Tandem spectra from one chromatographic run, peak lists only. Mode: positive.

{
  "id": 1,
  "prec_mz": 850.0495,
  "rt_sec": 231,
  "mz_values": [310.3242, 357.9519, 431.9482, 510.3132, 597.2875, 695.7897, 807.9973, 808.1668, 809.0158, 850.0454],
  "intensity_values": [14, 16, 15, 15, 24, 15, 100, 25, 25, 49]
}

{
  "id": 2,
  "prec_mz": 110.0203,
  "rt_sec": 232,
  "mz_values": [77.9987, 87.0048, 92.8967, 95.9537, 98.9385, 99.0123, 99.9467, 110.0190],
  "intensity_values": [71, 100, 7, 18, 14, 80, 32, 92]
}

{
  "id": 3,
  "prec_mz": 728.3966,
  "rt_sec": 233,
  "mz_values": [377.1845, 403.1943, 434.2380, 463.2187, 474.2163, 586.4667, 588.3177, 660.9163, 714.1681, 728.3945],
  "intensity_values": [13, 13, 17, 16, 13, 15, 15, 19, 15, 100]
}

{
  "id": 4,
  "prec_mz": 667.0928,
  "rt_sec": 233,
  "mz_values": [247.9305, 277.0035, 420.7701, 477.9760, 482.9034, 526.5740, 540.0115, 558.0439, 622.0237, 623.0225],
  "intensity_values": [14, 14, 17, 15, 16, 13, 24, 14, 100, 15]
}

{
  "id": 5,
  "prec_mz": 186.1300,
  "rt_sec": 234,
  "mz_values": [100.0666, 124.1201, 127.0965, 128.0910, 130.0659, 145.1031, 145.9576, 161.9695, 163.1151, 186.1315],
  "intensity_values": [13, 8, 11, 18, 8, 45, 12, 9, 100, 68]
}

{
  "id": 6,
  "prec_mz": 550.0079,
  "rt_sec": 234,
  "mz_values": [133.9745, 166.9389, 207.1016, 250.9123, 407.9355, 413.2118, 508.9863, 513.0439, 527.0042, 538.5016],
  "intensity_values": [27, 17, 20, 26, 23, 31, 33, 17, 100, 45]
}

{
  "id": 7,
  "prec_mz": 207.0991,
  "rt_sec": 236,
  "mz_values": [125.9828, 136.0602, 165.0343, 166.9599, 177.0913, 178.0912, 183.1846, 184.9694, 188.1235, 207.1028],
  "intensity_values": [20, 11, 13, 13, 100, 29, 16, 54, 9, 12]
}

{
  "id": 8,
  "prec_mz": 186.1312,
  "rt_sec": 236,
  "mz_values": [76.0272, 90.0477, 127.0956, 129.0969, 145.1036, 163.1163, 164.1106, 168.1101, 181.1225, 186.1287],
  "intensity_values": [13, 11, 30, 11, 47, 100, 11, 12, 17, 91]
}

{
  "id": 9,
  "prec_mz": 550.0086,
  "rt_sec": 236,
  "mz_values": [96.0560, 115.9565, 133.9713, 166.0439, 283.1543, 393.8626, 413.2150, 526.9945, 527.5153, 539.0062],
  "intensity_values": [19, 29, 23, 23, 19, 21, 27, 100, 29, 41]
}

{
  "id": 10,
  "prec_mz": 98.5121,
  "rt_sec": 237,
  "mz_values": [87.0038, 91.9467, 96.0091],
  "intensity_values": [80, 100, 68]
}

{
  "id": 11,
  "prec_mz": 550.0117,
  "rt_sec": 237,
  "mz_values": [75.0470, 166.0303, 194.1271, 228.9043, 238.9582, 276.8440, 287.0807, 325.0487, 329.0580, 526.9957],
  "intensity_values": [24, 29, 28, 23, 28, 34, 23, 26, 21, 100]
}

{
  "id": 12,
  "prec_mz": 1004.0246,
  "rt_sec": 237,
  "mz_values": [84.0580, 277.2231, 490.4759, 506.9464, 796.7753, 846.9303, 943.9925, 944.1830, 945.0024, 1001.3290],
  "intensity_values": [18, 19, 13, 17, 14, 13, 100, 12, 18, 16]
}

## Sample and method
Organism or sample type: Homo sapiens
MS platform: maXis
Extract: methanol-water (4:1)
Dentition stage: Mixed
Clinical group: severe dental caries
Material: saliva
Method: C18 reverse phase, ESI positive, maXis
Data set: Children Saliva
Accession: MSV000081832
